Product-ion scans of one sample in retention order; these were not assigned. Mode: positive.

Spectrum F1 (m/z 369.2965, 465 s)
165.047:93, 185.130:69, 289.104:69, 301.215:73, 350.865:75, 351.245:71, 367.151:82, 367.243:77, 367.277:80, 369.292:999

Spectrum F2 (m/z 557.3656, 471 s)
135.113:58, 251.124:57, 270.980:54, 271.080:70, 288.919:52, 356.908:75, 375.347:55, 424.905:81, 521.209:64, 557.365:999

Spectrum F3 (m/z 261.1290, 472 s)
178.088:60, 182.887:39, 188.100:51, 219.001:44, 223.852:64, 259.071:65, 259.116:76, 259.223:45, 259.281:130, 261.129:999

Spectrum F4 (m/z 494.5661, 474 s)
226.952:108, 270.321:80, 280.110:53, 284.192:51, 288.919:70, 367.168:50, 447.157:47, 450.903:51, 492.288:52, 494.565:999

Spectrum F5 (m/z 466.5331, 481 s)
242.280:75, 270.307:75, 330.902:94, 371.221:68, 382.826:82, 405.911:80, 463.274:73, 464.215:82, 464.429:78, 466.532:999

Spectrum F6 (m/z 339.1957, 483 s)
133.082:41, 171.024:44, 193.117:44, 209.930:40, 241.905:44, 272.165:47, 279.191:133, 297.878:44, 332.192:44, 339.194:999

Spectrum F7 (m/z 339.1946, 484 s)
133.083:41, 156.896:36, 165.123:34, 268.089:38, 279.192:147, 318.209:35, 321.223:38, 329.054:38, 337.105:36, 339.193:999

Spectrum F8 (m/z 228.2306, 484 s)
128.949:29, 144.032:35, 145.929:115, 147.921:25, 176.124:27, 186.953:42, 187.137:28, 210.216:26, 226.151:37, 228.230:999

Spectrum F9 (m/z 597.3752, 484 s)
107.966:74, 139.114:74, 190.927:65, 225.045:63, 243.114:138, 245.101:64, 257.088:64, 560.467:83, 595.375:222, 597.373:999

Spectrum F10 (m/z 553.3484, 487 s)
173.037:54, 349.203:56, 373.317:54, 471.361:77, 495.360:56, 527.368:80, 529.328:59, 550.246:56, 551.352:379, 553.348:999

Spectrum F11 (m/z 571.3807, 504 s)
145.098:58, 216.926:69, 227.203:94, 321.177:75, 414.164:58, 432.497:69, 569.231:225, 569.315:158, 569.379:141, 571.380:999

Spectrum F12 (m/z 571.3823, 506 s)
145.105:33, 409.330:31, 491.800:32, 542.715:31, 568.382:39, 569.230:228, 569.308:169, 569.386:125, 569.471:38, 571.381:999

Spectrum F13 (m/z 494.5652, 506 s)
187.148:47, 212.122:57, 213.031:54, 240.265:44, 268.297:57, 269.042:43, 288.919:58, 309.126:58, 361.170:49, 494.562:999

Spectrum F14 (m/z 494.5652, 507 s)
112.028:27, 158.959:40, 207.151:29, 226.954:47, 242.277:45, 270.310:45, 288.915:45, 492.294:31, 492.820:27, 494.564:999

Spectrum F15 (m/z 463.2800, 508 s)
173.084:445, 210.109:386, 261.251:369, 263.879:386, 351.197:395, 408.682:411, 424.250:403, 434.283:437, 461.255:403, 463.276:999

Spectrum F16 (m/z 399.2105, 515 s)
123.116:98, 257.887:120, 260.923:100, 296.286:98, 303.063:107, 314.941:89, 356.134:91, 358.210:93, 390.253:129, 399.207:999

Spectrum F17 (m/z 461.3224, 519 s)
214.154:93, 219.096:78, 232.135:75, 280.191:122, 362.177:87, 420.381:74, 424.275:74, 459.283:77, 459.717:82, 461.319:999

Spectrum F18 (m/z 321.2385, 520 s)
197.912:87, 207.111:87, 247.830:91, 251.939:104, 276.967:93, 301.223:100, 309.788:87, 319.133:182, 319.165:87, 321.239:999

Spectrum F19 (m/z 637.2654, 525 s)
362.935:31, 430.906:38, 491.242:84, 492.242:54, 535.231:46, 550.254:284, 551.258:155, 552.260:51, 563.228:55, 637.264:999

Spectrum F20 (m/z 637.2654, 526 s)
226.947:42, 362.960:39, 430.909:56, 491.244:99, 501.229:57, 550.256:318, 551.258:168, 563.222:61, 564.235:31, 637.265:999

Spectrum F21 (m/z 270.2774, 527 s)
132.981:74, 155.104:81, 222.125:68, 223.203:66, 228.230:78, 252.198:78, 253.125:68, 256.320:71, 261.843:74, 270.278:999

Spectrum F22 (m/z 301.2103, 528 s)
97.087:72, 110.100:67, 174.149:70, 227.095:65, 239.244:71, 240.244:72, 257.249:100, 258.249:204, 259.252:109, 301.210:999

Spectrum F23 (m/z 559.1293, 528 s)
106.074:38, 217.049:45, 225.063:61, 301.208:999, 302.213:203, 342.243:40, 424.246:56, 539.231:44, 557.282:41, 559.127:180

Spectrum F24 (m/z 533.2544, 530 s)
471.257:94, 472.254:137, 485.194:155, 487.210:106, 500.218:176, 506.258:99, 515.238:468, 516.243:316, 517.238:195, 533.250:999

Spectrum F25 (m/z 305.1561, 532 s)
109.096:60, 161.029:59, 175.109:56, 221.124:66, 223.049:55, 225.909:55, 268.214:75, 303.100:55, 303.141:96, 305.156:999

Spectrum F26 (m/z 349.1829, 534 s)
224.177:73, 226.927:79, 237.184:75, 262.827:79, 291.227:84, 327.710:76, 337.229:76, 340.750:79, 347.167:124, 349.180:999

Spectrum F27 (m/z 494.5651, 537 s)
158.961:17, 226.953:20, 242.280:23, 270.316:19, 271.317:22, 463.275:19, 486.881:16, 491.304:18, 492.299:17, 494.563:999

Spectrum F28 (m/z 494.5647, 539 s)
167.065:36, 186.117:35, 214.150:37, 288.925:32, 395.214:32, 404.235:39, 430.915:32, 489.273:34, 491.301:36, 494.563:999

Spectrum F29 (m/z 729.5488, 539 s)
166.122:79, 195.058:86, 218.162:77, 226.948:118, 442.262:81, 502.829:86, 503.298:91, 726.248:84, 727.459:245, 729.544:999

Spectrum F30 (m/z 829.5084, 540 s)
373.114:178, 455.195:168, 591.312:266, 619.340:134, 661.397:216, 691.393:153, 701.418:142, 704.445:136, 825.542:157, 829.505:999

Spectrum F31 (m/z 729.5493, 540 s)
164.020:58, 216.127:53, 236.167:54, 346.183:68, 369.072:55, 373.264:53, 644.009:54, 658.387:55, 727.456:205, 729.544:999

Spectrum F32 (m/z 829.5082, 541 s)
591.324:76, 701.424:60, 702.431:55, 703.410:58, 743.421:54, 783.466:110, 785.464:56, 811.486:108, 827.571:57, 829.506:999

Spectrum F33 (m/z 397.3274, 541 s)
95.086:69, 211.057:53, 262.917:62, 330.747:75, 362.190:70, 364.199:69, 377.251:66, 379.198:82, 395.363:135, 397.327:999

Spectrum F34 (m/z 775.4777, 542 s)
163.104:86, 256.034:92, 293.228:91, 301.932:86, 366.222:86, 756.488:108, 771.486:225, 772.500:131, 772.522:100, 775.474:999

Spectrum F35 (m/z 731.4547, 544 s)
158.967:103, 339.176:105, 424.888:95, 640.378:95, 642.334:95, 699.976:97, 710.338:115, 727.454:187, 729.469:130, 731.451:999

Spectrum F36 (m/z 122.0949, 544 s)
103.056:61, 104.007:55, 106.064:100, 107.071:231, 108.078:74, 120.078:77, 122.094:999

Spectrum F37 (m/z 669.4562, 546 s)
129.989:100, 144.982:102, 196.135:100, 226.954:98, 244.136:92, 270.978:102, 324.320:90, 367.331:103, 667.398:102, 669.452:999

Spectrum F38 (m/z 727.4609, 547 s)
105.057:101, 253.162:95, 655.423:99, 657.367:132, 685.435:126, 705.834:111, 723.516:97, 725.420:153, 725.461:147, 727.453:999

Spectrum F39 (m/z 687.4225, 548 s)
125.053:54, 171.066:58, 215.144:62, 244.155:59, 377.234:53, 474.857:59, 639.409:51, 684.423:119, 684.575:77, 687.415:999

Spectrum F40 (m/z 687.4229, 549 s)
226.951:40, 332.287:32, 381.286:35, 511.262:37, 512.267:40, 683.430:36, 684.439:54, 685.348:45, 685.402:41, 687.421:999

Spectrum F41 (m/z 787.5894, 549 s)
95.099:120, 226.950:155, 289.179:100, 359.224:100, 365.262:100, 430.910:102, 498.918:111, 706.473:102, 711.784:100, 787.588:999

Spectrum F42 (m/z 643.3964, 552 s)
132.988:73, 171.066:67, 175.141:65, 245.142:52, 351.216:58, 398.892:63, 467.237:78, 639.401:69, 640.402:139, 643.397:999

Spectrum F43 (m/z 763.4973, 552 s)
121.068:103, 158.962:96, 202.990:96, 226.948:145, 469.275:226, 601.441:100, 720.917:111, 760.984:122, 761.481:109, 763.495:999

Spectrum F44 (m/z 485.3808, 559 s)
105.070:103, 121.064:101, 149.010:112, 333.165:108, 443.264:112, 465.747:106, 483.269:110, 483.371:110, 483.534:163, 485.379:999

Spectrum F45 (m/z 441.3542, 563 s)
133.082:85, 245.189:118, 259.071:88, 294.712:99, 308.895:81, 309.220:72, 341.191:77, 438.178:83, 438.257:85, 441.353:999

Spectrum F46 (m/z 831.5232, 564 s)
226.949:154, 288.919:123, 373.115:139, 466.526:171, 591.313:132, 703.419:111, 743.429:373, 744.431:208, 829.518:115, 831.521:999

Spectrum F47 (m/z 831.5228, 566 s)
226.950:216, 466.527:158, 507.405:105, 519.285:90, 662.379:85, 743.431:202, 744.436:82, 814.514:137, 829.469:88, 831.522:999

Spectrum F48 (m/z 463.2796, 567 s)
212.232:154, 242.291:180, 270.316:162, 285.249:151, 317.180:180, 393.218:165, 396.208:165, 412.957:151, 460.204:187, 463.286:999

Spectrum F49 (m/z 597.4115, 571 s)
107.087:127, 158.965:123, 199.017:120, 226.951:160, 393.875:114, 528.189:110, 576.464:112, 595.249:140, 595.377:999, 597.404:263

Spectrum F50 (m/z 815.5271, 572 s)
217.106:35, 226.950:106, 392.277:40, 455.267:39, 513.432:38, 639.502:38, 733.568:37, 798.530:56, 813.491:79, 815.527:999

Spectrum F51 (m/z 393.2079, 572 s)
161.133:107, 177.109:84, 184.068:76, 226.948:86, 271.087:78, 303.178:86, 312.280:82, 352.183:78, 380.195:78, 393.208:999

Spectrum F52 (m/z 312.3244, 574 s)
151.888:65, 171.011:49, 177.089:62, 190.979:55, 270.270:53, 273.875:47, 274.867:59, 291.107:59, 310.304:114, 312.322:999

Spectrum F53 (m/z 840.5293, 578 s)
216.138:180, 217.142:107, 226.949:289, 466.534:198, 566.885:165, 625.391:107, 626.387:122, 634.884:106, 651.404:173, 840.525:999

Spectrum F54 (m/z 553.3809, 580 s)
174.159:95, 176.130:97, 262.248:119, 430.925:115, 528.856:92, 551.275:155, 551.352:488, 551.563:108, 551.825:227, 553.373:999

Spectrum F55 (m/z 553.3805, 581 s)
223.135:49, 277.214:52, 369.256:42, 532.509:50, 542.887:45, 550.422:51, 550.608:45, 551.262:83, 551.349:242, 553.377:999

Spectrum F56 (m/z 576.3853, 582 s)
144.074:92, 158.965:66, 197.160:56, 565.886:65, 573.410:100, 573.450:227, 573.904:105, 574.404:149, 574.457:246, 576.385:999

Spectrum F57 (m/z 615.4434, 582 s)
195.142:73, 239.122:76, 292.197:70, 342.196:84, 359.233:89, 400.811:73, 408.280:92, 491.236:84, 613.343:420, 615.444:999

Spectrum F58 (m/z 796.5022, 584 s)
216.143:47, 226.945:58, 581.370:75, 582.369:42, 607.382:70, 609.392:37, 624.512:53, 727.466:37, 793.507:33, 796.504:999

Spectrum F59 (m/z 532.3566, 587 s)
210.113:101, 226.949:86, 254.138:94, 280.200:91, 409.701:87, 463.281:89, 521.359:165, 529.301:100, 529.392:122, 532.356:999

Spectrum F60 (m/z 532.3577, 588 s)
231.192:107, 444.375:159, 521.881:122, 529.311:211, 529.398:109, 529.817:154, 529.877:124, 530.315:69, 530.377:121, 532.355:999

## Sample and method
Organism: Cyanobacteria
Acquired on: maXis
Study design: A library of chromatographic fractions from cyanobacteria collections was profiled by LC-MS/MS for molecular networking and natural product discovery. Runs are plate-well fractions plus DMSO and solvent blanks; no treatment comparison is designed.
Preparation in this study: Cyanobacterial extracts fractionated in 96-well plates, analyzed by LC-ESI-qToF MS/MS on a maXis instrument.
Method: LC-ESI-qToF MS/MS, maXis
Dataset: Cyanobacteria
MassIVE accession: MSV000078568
